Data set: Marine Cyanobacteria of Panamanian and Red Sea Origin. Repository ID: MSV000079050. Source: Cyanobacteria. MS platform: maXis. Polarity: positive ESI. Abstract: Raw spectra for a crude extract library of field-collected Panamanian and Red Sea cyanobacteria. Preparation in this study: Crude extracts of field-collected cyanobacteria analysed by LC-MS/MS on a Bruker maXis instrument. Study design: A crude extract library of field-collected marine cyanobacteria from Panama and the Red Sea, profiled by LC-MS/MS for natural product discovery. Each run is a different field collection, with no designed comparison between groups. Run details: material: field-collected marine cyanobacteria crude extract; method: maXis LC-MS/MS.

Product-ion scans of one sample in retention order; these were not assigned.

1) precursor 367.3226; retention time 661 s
mz_array: [106.0772,114.9378,115.0785,123.1220,135.1163,137.0974,153.1288,161.1044,163.1559,222.2277,310.9974,328.2906,347.2544,349.3547,365.1578,365.2726,365.3127,367.3186]
intensity_array: [5,5,5,4,8,5,4,5,5,5,5,8,4,6,4,23,8,100]

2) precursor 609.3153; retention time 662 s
mz_array: [450.2400,461.2348,495.2769,521.2549,523.2707,524.2708,539.2646,547.2731,548.2778,549.2520,550.2549,564.3090,565.3145,567.2612,591.2978,592.2996,607.2919,609.3086]
intensity_array: [6,4,6,7,17,12,7,19,11,12,7,7,9,10,9,7,54,100]

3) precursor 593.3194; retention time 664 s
mz_array: [311.2966,461.2331,475.2187,476.2216,477.2194,478.2324,523.2716,533.2540,534.2578,549.2496,550.2586,551.2649,552.2702,575.2987,590.4070,591.2966,591.3871,593.3121]
intensity_array: [9,8,7,15,15,8,9,22,13,45,14,39,22,8,22,60,56,100]

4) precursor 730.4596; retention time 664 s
mz_array: [137.1064,242.1579,254.1512,260.1581,279.1558,282.1501,300.1605,306.1718,374.2361,500.3088,610.4046,670.4283,671.4387,672.4426,673.4597,727.6408,728.4984,730.4523]
intensity_array: [10,10,12,10,15,14,12,18,11,10,12,12,14,12,10,10,14,100]

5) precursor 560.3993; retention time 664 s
mz_array: [133.0638,151.0742,179.0710,197.0820,236.1261,239.0947,276.1204,279.0809,336.1400,369.2349,448.2697,504.3415,523.3851,524.3705,557.3490,557.4083,558.3759,558.4997]
intensity_array: [44,55,100,94,26,21,23,16,26,22,22,21,18,17,17,25,82,19]

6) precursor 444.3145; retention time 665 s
mz_array: [95.0888,98.0617,99.0650,126.0555,147.0280,190.0845,191.0943,208.0900,283.9343,348.3143,403.2897,404.8868,410.3462,425.3751,441.3186,442.3299,444.3093]
intensity_array: [2,18,1,5,4,5,2,2,2,1,2,2,1,1,3,3,100]

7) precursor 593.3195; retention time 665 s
mz_array: [460.2241,461.2342,463.2137,476.2207,523.2717,533.2552,534.2590,535.2622,549.2516,550.2518,551.2664,552.2717,553.2727,575.3045,576.3070,591.2966,591.3852,593.3139]
intensity_array: [4,7,4,5,5,31,13,4,11,5,30,12,3,12,5,17,14,100]

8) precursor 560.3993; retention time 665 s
mz_array: [121.0658,151.0754,161.0601,179.0717,181.1228,197.0810,236.1253,239.0906,276.1214,279.0827,339.1049,369.2207,391.2094,448.2711,503.3378,557.3931,558.3770,560.3926]
intensity_array: [7,6,7,21,6,29,11,9,9,5,5,8,11,9,9,6,29,100]

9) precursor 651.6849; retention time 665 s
mz_array: [133.0969,159.0801,160.0854,182.0857,187.0773,205.0864,241.1062,261.0767,279.0864,283.1139,297.0930,326.3416,327.3414,353.1589,477.2374,648.4336,649.2962,649.3908]
intensity_array: [4,7,5,5,5,11,8,5,4,4,5,100,23,5,6,10,6,54]

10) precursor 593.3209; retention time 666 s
mz_array: [460.2263,461.2326,463.2123,477.2618,495.2754,523.2704,533.2560,534.2585,535.2625,549.2510,551.2668,552.2690,553.2699,575.3014,576.3044,591.2960,591.3845,593.3129]
intensity_array: [5,9,3,5,3,5,45,15,4,3,53,18,5,20,10,3,7,100]

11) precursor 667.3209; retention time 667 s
mz_array: [107.0819,149.1378,373.2351,422.2449,465.2397,466.2316,535.2667,536.2741,537.2544,552.2665,553.2837,579.2539,581.2736,589.2613,623.3237,664.4154,664.4537,667.3123]
intensity_array: [7,8,6,8,6,6,12,7,7,10,7,9,14,6,19,8,9,100]

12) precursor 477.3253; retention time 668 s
mz_array: [96.0418,97.0853,98.0584,124.0374,138.0565,153.0542,154.0568,171.0628,179.0714,179.1020,193.0465,253.0702,311.2968,365.1932,367.2036,461.3690,475.3295,477.3200]
intensity_array: [1,1,1,1,1,16,2,1,2,1,1,1,1,6,1,1,1,100]

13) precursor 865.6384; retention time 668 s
mz_array: [98.0590,99.0608,126.0586,168.1021,190.0833,191.0870,215.1372,375.7493,444.3087,445.3135,446.3196,477.3189,478.3186,533.2588,567.3751,593.2805,862.6458,863.5209]
intensity_array: [7,2,3,7,8,5,2,2,100,24,5,10,3,3,2,8,2,4]

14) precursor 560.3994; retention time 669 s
mz_array: [151.0737,179.0696,181.1222,197.0807,198.0856,208.1363,236.1283,237.1268,320.1492,334.1278,336.1405,388.2347,391.2088,446.2531,447.2562,448.2669,558.3749,560.3931]
intensity_array: [5,7,5,9,5,6,6,4,4,5,5,4,5,11,7,11,77,100]

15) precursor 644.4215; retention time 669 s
mz_array: [216.1384,223.0947,234.1465,256.1320,262.1447,274.1483,278.1405,280.1509,283.1203,302.1359,362.1597,472.2623,474.2863,477.3196,584.3873,586.4074,641.4481,642.6019]
intensity_array: [44,53,66,43,57,55,50,67,39,37,42,84,61,90,100,75,87,58]

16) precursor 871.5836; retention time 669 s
mz_array: [245.1033,311.3058,362.6687,448.3052,449.3147,477.2138,477.3161,478.3178,479.3254,533.2543,534.2523,592.2657,593.2715,594.2787,595.2728,868.7631,869.5815,871.5718]
intensity_array: [8,11,8,12,7,12,55,39,7,42,13,59,68,46,10,9,8,100]

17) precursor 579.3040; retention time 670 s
mz_array: [435.2020,449.1908,463.2105,479.2944,507.2464,508.2350,509.2531,510.2586,511.2645,536.2353,537.2498,538.2509,539.2548,551.3050,576.5446,577.2813,577.3728,579.2968]
intensity_array: [6,7,7,7,7,6,21,10,12,9,61,17,13,6,9,15,7,100]

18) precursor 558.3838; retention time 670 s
mz_array: [179.0676,181.1234,197.0825,208.1322,218.1174,236.1263,254.1391,274.1085,334.1187,335.1198,336.1414,388.2434,446.2501,448.2659,449.2728,460.3298,502.3185,558.3768]
intensity_array: [6,16,10,15,9,13,7,6,7,6,10,12,35,14,7,7,9,100]

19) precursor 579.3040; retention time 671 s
mz_array: [409.2364,410.2443,436.2255,437.2359,438.2318,481.2650,491.2430,509.2550,510.2586,535.2261,535.4435,536.2374,537.2484,538.2533,538.3240,539.2602,551.2994,577.2721]
intensity_array: [9,6,10,7,5,6,7,25,12,8,5,12,100,32,8,12,8,4]

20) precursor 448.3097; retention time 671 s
mz_array: [110.0605,111.0661,126.0562,138.0551,142.0865,144.0649,151.0747,163.1517,168.1014,170.0798,171.0784,186.1127,205.1210,352.3551,429.3721,445.3211,446.3257,448.3046]
intensity_array: [8,7,14,8,37,9,4,3,11,15,4,14,4,6,6,4,4,100]

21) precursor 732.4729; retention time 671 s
mz_array: [253.0702,260.1638,261.1722,270.1476,288.1565,306.1700,346.1636,541.3163,558.3080,610.4097,672.4378,697.4885,729.3879,729.5004,730.3420,730.4435,730.5950,732.4630]
intensity_array: [11,15,9,9,12,14,13,9,10,9,11,8,13,10,8,31,12,100]

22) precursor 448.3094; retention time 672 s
mz_array: [111.0675,112.0779,123.0300,126.0574,130.1295,138.0560,142.0865,143.0917,144.0586,168.0990,170.0824,177.0398,186.1120,216.1476,352.3579,445.3770,446.3221,448.3038]
intensity_array: [5,4,8,4,3,9,39,7,4,5,11,3,3,3,7,3,3,100]

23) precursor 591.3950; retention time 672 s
mz_array: [228.1065,314.1865,433.2250,448.2142,461.2013,461.2371,475.2106,477.2715,493.3278,506.2361,533.2502,534.2521,549.2444,551.2620,575.2985,576.3075,589.3880,589.4364]
intensity_array: [27,33,43,32,29,40,29,27,28,33,100,43,29,73,38,31,50,61]

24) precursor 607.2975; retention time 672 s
mz_array: [107.0873,171.1151,173.1330,185.1297,262.1472,264.2712,331.1941,447.2211,449.2782,463.2089,538.2507,547.2710,548.2692,565.2408,604.3680,604.4076,605.4286,607.2922]
intensity_array: [8,8,7,9,7,6,7,7,8,8,7,26,11,13,9,7,9,100]

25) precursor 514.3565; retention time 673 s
mz_array: [122.1000,142.0448,221.9804,253.1060,349.1921,397.3034,493.6821,499.4984,511.3179,511.3584,512.3967,512.4923,512.5419,514.3502]
intensity_array: [6,5,6,5,7,7,8,6,11,6,6,5,8,100]

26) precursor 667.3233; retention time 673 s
mz_array: [422.2471,465.2301,466.2340,503.2448,504.2484,521.2542,538.2571,547.2347,563.3022,564.3065,565.2471,580.3058,581.3057,589.2792,607.2866,649.3026,650.3054,667.3145]
intensity_array: [4,9,5,17,6,8,5,6,13,6,10,23,7,7,5,14,5,100]

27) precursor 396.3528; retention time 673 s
mz_array: [95.0812,115.0419,116.0019,116.0700,117.0704,140.0671,153.0550,156.0653,157.0711,158.1165,171.0630,308.2943,309.3030,336.2893,337.2931,354.3007,355.3055,394.2942]
intensity_array: [3,4,3,53,3,5,9,35,4,12,11,25,5,16,6,100,35,7]

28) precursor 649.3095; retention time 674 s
mz_array: [262.1455,446.2459,448.2616,474.2790,475.2099,502.2351,503.2347,547.2316,548.2398,549.2477,586.4132,589.2786,590.2809,607.2563,608.2554,646.4300,647.4313,649.3014]
intensity_array: [5,5,10,7,8,8,5,20,12,7,5,14,10,8,8,43,29,100]

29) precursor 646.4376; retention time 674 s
mz_array: [216.1377,234.1469,262.1455,280.1523,448.2627,474.2867,475.2157,501.2332,502.2348,547.2328,548.2375,549.2430,586.4081,589.2803,590.2855,607.2542,644.4145,646.4293]
intensity_array: [7,9,10,9,16,9,14,7,22,35,20,8,15,14,16,21,23,100]

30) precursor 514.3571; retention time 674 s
mz_array: [95.0876,118.1204,135.1158,143.0131,153.0564,171.0684,177.1699,214.0431,216.0218,275.1874,397.3542,418.3224,442.2974,455.2268,475.3579,511.4600,512.3904,514.3503]
intensity_array: [5,5,4,4,5,6,4,4,8,4,7,7,12,4,5,5,4,100]

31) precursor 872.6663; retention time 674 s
mz_array: [153.0550,171.0656,365.1945,376.2825,417.2930,418.3290,419.3301,448.3011,477.3189,478.3224,479.3233,480.3324,533.2593,534.2518,592.2648,593.2743,594.2781,595.2818]
intensity_array: [3,6,4,5,3,16,5,6,100,30,8,2,4,4,5,13,5,3]

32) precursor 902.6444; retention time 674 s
mz_array: [142.0856,153.0570,170.0803,171.0644,365.1914,418.3282,419.3390,448.3023,449.3070,450.3287,460.3331,463.3476,477.3187,478.3195,479.3254,514.3481,560.3994,900.6778]
intensity_array: [4,4,5,10,8,4,3,17,8,4,3,3,100,35,8,5,3,3]

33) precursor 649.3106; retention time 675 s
mz_array: [448.2601,473.2314,475.2123,502.2349,531.2377,532.2401,547.2329,548.2382,559.2312,573.2852,574.2848,589.2799,590.2846,607.2556,633.3077,646.4278,647.4324,649.3016]
intensity_array: [12,12,11,14,35,11,42,38,12,39,16,18,18,17,21,28,17,100]

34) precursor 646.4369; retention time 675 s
mz_array: [262.1429,280.1518,448.2589,474.2813,475.2162,502.2352,531.2410,534.2262,547.2311,548.2410,573.2844,586.4066,589.2788,590.2853,601.2797,607.2512,633.3069,646.4290]
intensity_array: [12,12,19,16,12,21,25,10,47,25,25,10,26,15,8,21,25,100]

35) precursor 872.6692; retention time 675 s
mz_array: [153.0525,171.0643,365.1894,376.2827,377.2894,417.2948,418.3297,419.3327,420.3377,477.3180,478.3211,479.3251,480.3270,533.2561,592.2643,593.2742,594.2767,595.2888]
intensity_array: [6,7,3,3,2,2,19,9,2,100,35,5,3,4,5,9,3,2]

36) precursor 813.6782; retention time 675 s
mz_array: [146.1147,239.1615,313.2681,353.2591,376.2826,396.3419,397.3425,403.1909,418.3282,419.3307,441.4019,477.3147,639.3562,647.1951,810.5035,810.5504,810.7905,813.6800]
intensity_array: [4,3,3,2,24,2,2,3,100,50,3,3,2,3,4,4,3,3]

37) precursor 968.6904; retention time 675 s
mz_array: [134.1050,153.0500,171.0656,240.1251,477.3179,478.3219,479.3380,511.3488,513.3563,514.3506,515.3525,516.3558,517.3675,518.3668,535.2640,576.3550,674.2936,953.8384]
intensity_array: [3,4,6,4,100,22,10,6,3,73,13,5,4,3,4,3,4,4]

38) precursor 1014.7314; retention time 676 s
mz_array: [197.0789,281.2057,448.2652,477.3156,478.2235,478.3215,500.3647,501.3716,557.3851,558.3755,559.3795,560.3906,561.3965,562.3986,563.3530,564.3531,615.3698,651.3162]
intensity_array: [2,2,3,19,2,6,4,3,3,21,4,100,35,7,14,3,3,3]

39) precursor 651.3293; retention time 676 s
mz_array: [459.2184,473.2353,474.2377,485.2332,515.2451,531.2418,532.2435,559.2350,560.2372,573.2875,574.2907,591.2607,601.2814,602.2823,609.2697,633.3079,634.3104,651.3207]
intensity_array: [8,19,8,7,10,56,26,25,9,72,32,12,12,7,7,50,18,100]

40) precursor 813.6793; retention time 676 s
mz_array: [270.9691,311.2938,353.2660,365.2072,376.2832,377.2847,396.3499,410.2284,416.3204,418.3286,419.3319,420.3332,478.3227,579.9308,651.3140,783.4019,787.5098,813.6702]
intensity_array: [1,3,1,1,12,2,1,1,1,100,27,7,1,1,5,1,1,6]

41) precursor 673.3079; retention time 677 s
mz_array: [443.2262,511.2541,531.2388,537.2231,538.2308,555.2385,556.2377,571.2401,572.2372,581.2172,597.2838,613.2916,614.2723,618.3937,641.2776,655.2992,669.3196,673.3018]
intensity_array: [5,6,5,15,9,10,5,7,5,9,7,7,9,6,9,7,5,100]

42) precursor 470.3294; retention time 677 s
mz_array: [98.0591,125.0595,126.0513,135.0435,153.0556,161.1321,166.1207,171.0661,172.0641,173.0693,177.1669,189.0906,190.0829,210.1080,283.1881,413.3419,468.3797,470.3233]
intensity_array: [18,14,9,13,45,7,6,72,9,7,7,7,10,12,25,7,8,100]

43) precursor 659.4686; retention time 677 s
mz_array: [126.0561,139.0903,178.1291,199.1451,234.1231,269.1476,329.2244,333.1418,334.1384,353.2057,357.2458,382.2748,417.2785,465.3477,655.3160,657.5311,657.6116,659.4601]
intensity_array: [11,11,7,30,7,14,8,13,8,10,8,10,13,13,8,9,10,100]

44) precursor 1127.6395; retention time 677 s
mz_array: [469.3328,477.3041,478.3235,613.3005,631.2556,633.3010,634.2991,648.4233,651.3239,652.3199,673.3017,674.3030,674.3803,675.3027,676.3058,677.3167,677.4224,678.4308]
intensity_array: [2,2,3,2,3,2,2,2,3,3,100,53,2,11,5,2,2,2]

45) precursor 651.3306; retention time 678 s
mz_array: [459.2180,473.2347,474.2361,485.2344,515.2443,531.2418,532.2435,559.2357,560.2374,573.2888,574.2911,575.2928,591.2615,601.2823,609.2716,633.3090,634.3109,651.3211]
intensity_array: [14,31,13,13,18,88,40,42,16,95,54,15,20,26,13,100,44,97]

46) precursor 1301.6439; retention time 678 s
mz_array: [573.2841,574.2872,633.3066,634.3094,635.3118,636.3068,650.3068,651.3179,652.3206,653.3239,654.3284,673.3008,674.3025]
intensity_array: [2,1,36,16,4,1,2,100,45,9,2,3,2]

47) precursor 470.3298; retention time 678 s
mz_array: [98.0601,125.0597,126.0533,135.0459,138.0563,142.0864,153.0572,170.0791,171.0663,190.0810,204.0926,209.1065,210.0756,210.1098,228.1284,264.1375,317.9447,470.3229]
intensity_array: [24,5,9,7,6,9,13,4,13,4,5,5,4,6,6,5,5,100]

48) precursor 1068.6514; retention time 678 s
mz_array: [235.0733,418.3298,538.2361,575.2962,587.2554,615.2901,631.2427,633.3029,634.3112,641.2780,651.3208,652.3245,653.3111,659.4667,673.2985,674.3029,675.3056,676.3011]
intensity_array: [2,2,2,2,3,2,2,6,3,2,9,5,2,2,100,56,13,3]

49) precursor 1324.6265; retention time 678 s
mz_array: [613.2776,614.2690,631.2456,633.3024,634.3080,651.3187,652.3285,673.2991,673.4178,674.3010,674.6237,675.2243,675.3023,675.4499,676.2990,677.4211,678.4264,1324.6144]
intensity_array: [1,1,1,2,2,7,4,100,1,39,1,1,13,1,2,2,1,9]

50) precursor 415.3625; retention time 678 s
mz_array: [57.9439,105.0705,135.1169,149.0936,174.1409,213.1607,282.7955,325.0981,376.2851,397.3501,399.3169,401.3468,412.3999,413.2671,413.3424,415.3582]
intensity_array: [18,12,26,16,16,12,15,17,22,42,13,15,19,47,15,100]

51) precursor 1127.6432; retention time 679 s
mz_array: [537.2297,574.2938,575.2654,587.2769,592.2872,613.2491,631.2540,632.2663,633.3090,634.3082,641.2651,651.3160,652.3201,653.3129,673.2988,674.3035,675.3056,676.3007]
intensity_array: [4,2,2,3,2,2,3,2,4,5,4,17,6,3,100,54,15,4]

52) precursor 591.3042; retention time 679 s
mz_array: [190.1199,433.1975,447.2195,448.2123,475.2173,493.2564,503.2458,521.2527,522.2518,523.2638,531.2469,533.2553,548.2415,549.2472,550.2521,551.2614,575.3036,589.4235]
intensity_array: [9,15,8,12,14,13,10,71,18,9,14,24,9,100,33,16,13,8]

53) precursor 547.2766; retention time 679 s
mz_array: [460.2576,461.1958,462.2430,473.1996,474.2041,475.2179,476.2416,487.2177,487.2474,488.2625,489.2224,491.2463,504.2568,516.2515,517.2491,519.2781,545.3661,547.2689]
intensity_array: [8,6,6,15,6,9,10,5,12,5,7,6,11,9,9,8,6,100]

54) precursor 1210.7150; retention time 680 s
mz_array: [477.3203,557.8967,560.3911,561.3868,593.2935,625.3390,631.2592,633.3088,634.3043,635.3159,651.3117,652.3198,672.4598,673.2979,674.3003,675.3057,676.3186,759.5802]
intensity_array: [2,3,7,2,3,2,2,5,3,3,18,9,2,100,32,18,4,3]

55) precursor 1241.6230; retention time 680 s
mz_array: [573.2820,575.2921,591.2476,591.2982,592.2849,596.0073,609.4252,633.3055,634.3113,635.3109,650.3046,651.3170,652.2469,652.3204,653.3225,654.3222,673.3008,674.2985]
intensity_array: [4,3,2,6,3,3,3,47,16,6,3,100,4,59,13,4,9,4]

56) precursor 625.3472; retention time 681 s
mz_array: [255.1431,281.1404,282.1473,409.2399,463.2094,509.2455,536.2458,537.2426,551.2611,562.3000,565.2757,583.2949,584.2933,585.2966,622.3104,622.4277,623.3128,625.3386]
intensity_array: [5,4,5,4,5,5,5,5,5,5,4,47,22,5,11,5,5,100]

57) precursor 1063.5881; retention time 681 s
mz_array: [267.1002,414.2844,537.2206,581.2120,600.2837,611.4276,612.4376,632.2603,633.2905,634.3038,645.4416,651.3181,652.3186,653.3173,673.2982,674.3041,675.3000,676.3004]
intensity_array: [2,2,2,4,2,2,2,2,2,2,2,9,3,2,100,44,13,4]

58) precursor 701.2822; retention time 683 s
mz_array: [184.0746,427.1145,523.1888,535.1892,536.1950,553.1927,565.1915,581.1971,591.1652,623.2422,624.2390,625.2440,641.2263,651.2361,653.2451,683.2666,684.2593,685.2593]
intensity_array: [57,17,19,19,20,22,19,50,18,45,28,29,23,28,20,93,100,75]

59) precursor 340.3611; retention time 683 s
mz_array: [268.2784,270.2781,271.2982,303.3087,338.3004,338.3435,340.3575]
intensity_array: [9,16,10,10,5,14,100]

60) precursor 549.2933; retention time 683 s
mz_array: [433.2037,434.2448,435.2549,436.2577,447.2189,448.2206,461.2329,462.2378,489.2679,504.2507,506.2672,517.2604,520.2489,521.2920,522.2947,534.2589,547.2698,549.2883]
intensity_array: [3,2,8,2,6,2,3,2,1,1,1,2,2,10,4,1,13,100]

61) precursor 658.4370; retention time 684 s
mz_array: [150.1274,173.1311,199.1433,200.1425,228.1375,246.1498,256.1324,274.1442,292.1538,374.1555,426.2626,427.2744,486.2809,538.3893,546.3032,598.4102,655.3369,658.4307]
intensity_array: [5,5,7,5,7,19,5,10,14,7,11,5,12,8,8,15,5,100]

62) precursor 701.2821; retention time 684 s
mz_array: [184.0724,519.2048,536.1909,537.1971,551.1887,581.2007,582.1881,623.2414,624.2427,625.2390,626.2454,652.2343,655.2745,665.2513,683.2662,684.2654,685.2646,701.2733]
intensity_array: [23,11,13,12,13,18,11,25,21,18,16,11,14,11,64,35,25,100]

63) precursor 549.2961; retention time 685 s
mz_array: [433.2047,434.2062,434.2471,435.2563,436.2596,447.2202,448.2222,461.2355,462.2401,506.2693,517.2605,520.2490,521.2933,522.2953,523.2980,534.2631,547.2725,549.2894]
intensity_array: [5,2,4,16,4,14,5,5,3,1,3,7,22,8,1,2,4,100]

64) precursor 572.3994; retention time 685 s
mz_array: [175.1111,202.1235,203.1248,220.1320,230.1216,248.1292,249.1329,266.1385,288.1232,348.1443,400.2463,401.2515,460.2664,461.2671,512.3766,569.4416,570.4251,572.3931]
intensity_array: [3,8,7,3,2,9,4,5,7,4,12,4,10,3,4,3,2,100]

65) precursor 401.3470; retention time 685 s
mz_array: [105.0696,109.1012,145.1012,148.0725,157.1007,159.1159,171.1168,175.1132,199.1462,205.1957,229.1533,253.1987,271.2031,325.2901,365.3242,383.3305,384.3314,401.3451]
intensity_array: [17,16,27,11,22,15,12,15,17,14,13,21,19,18,23,69,15,100]

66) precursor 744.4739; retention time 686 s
mz_array: [282.1482,300.1608,318.1734,336.1805,337.1776,356.1824,379.2211,380.2247,391.2836,624.4032,663.4897,684.4450,685.4647,686.4789,740.6890,741.7043,742.7205,744.4653]
intensity_array: [11,14,29,16,14,8,19,10,9,9,8,9,9,14,10,10,24,100]

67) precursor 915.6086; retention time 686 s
mz_array: [203.1063,233.1838,258.1793,259.1694,260.1745,350.1295,545.4355,549.2903,550.2965,573.3918,639.4174,803.4766,861.5307,911.5894,912.5181,912.5923,913.5970,915.6093]
intensity_array: [15,9,8,100,23,7,13,22,11,8,8,8,8,8,8,19,8,13]

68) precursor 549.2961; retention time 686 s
mz_array: [248.1285,433.2037,434.2113,434.2461,435.2560,436.2581,447.2198,448.2222,448.2568,461.2354,462.2385,517.2594,520.2484,521.2925,522.2953,534.2609,547.2723,549.2896]
intensity_array: [1,5,1,4,12,4,11,4,1,4,2,2,5,19,8,1,1,100]

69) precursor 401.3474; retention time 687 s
mz_array: [95.0827,105.0700,121.1004,123.0783,157.1018,161.0974,175.1098,185.1334,191.1805,217.1595,229.1601,258.1929,325.2911,329.2828,366.3173,383.3313,384.3375,401.3436]
intensity_array: [9,10,9,8,10,11,12,11,9,8,10,8,9,9,9,69,25,100]

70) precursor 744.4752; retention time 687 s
mz_array: [254.1586,272.1638,273.1499,282.1505,300.1576,301.1654,318.1659,336.1747,338.3427,379.2204,492.3492,624.4206,684.4438,685.4654,731.3823,742.4976,742.7233,744.4645]
intensity_array: [9,10,8,9,9,9,19,13,7,11,11,7,13,13,7,12,29,100]

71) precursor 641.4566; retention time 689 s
mz_array: [135.0786,147.1145,171.0635,229.1204,253.1902,271.2217,292.1567,317.1865,343.2246,358.1616,433.6576,477.3217,569.4860,572.3954,638.4342,638.6522,639.4523,641.4488]
intensity_array: [9,13,11,9,9,9,13,10,10,11,9,25,8,9,10,14,9,100]

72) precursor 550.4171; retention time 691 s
mz_array: [119.0844,175.1120,202.1221,203.1266,207.1700,220.1267,225.1258,243.1322,248.1288,249.1309,266.1398,267.1417,337.2469,355.2548,378.2693,435.2565,447.2179,489.2999]
intensity_array: [12,17,37,11,11,18,14,12,66,12,100,13,15,13,17,11,12,10]

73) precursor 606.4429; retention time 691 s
mz_array: [189.1284,190.0840,192.1357,217.1230,222.1487,235.1328,258.1459,259.1605,276.1577,277.1612,312.1909,322.1654,336.1779,384.2518,434.3016,603.4053,604.4678,606.4362]
intensity_array: [14,13,11,29,15,11,22,12,24,8,8,23,21,11,9,9,9,100]

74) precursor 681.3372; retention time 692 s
mz_array: [339.3440,479.2435,480.2469,509.3143,548.2413,551.2595,552.2728,553.2778,565.2820,589.2791,593.3068,594.3178,595.3206,677.4952,678.4488,678.4902,679.4628,681.3290]
intensity_array: [7,22,9,8,10,10,15,13,8,8,8,33,16,10,9,9,8,100]
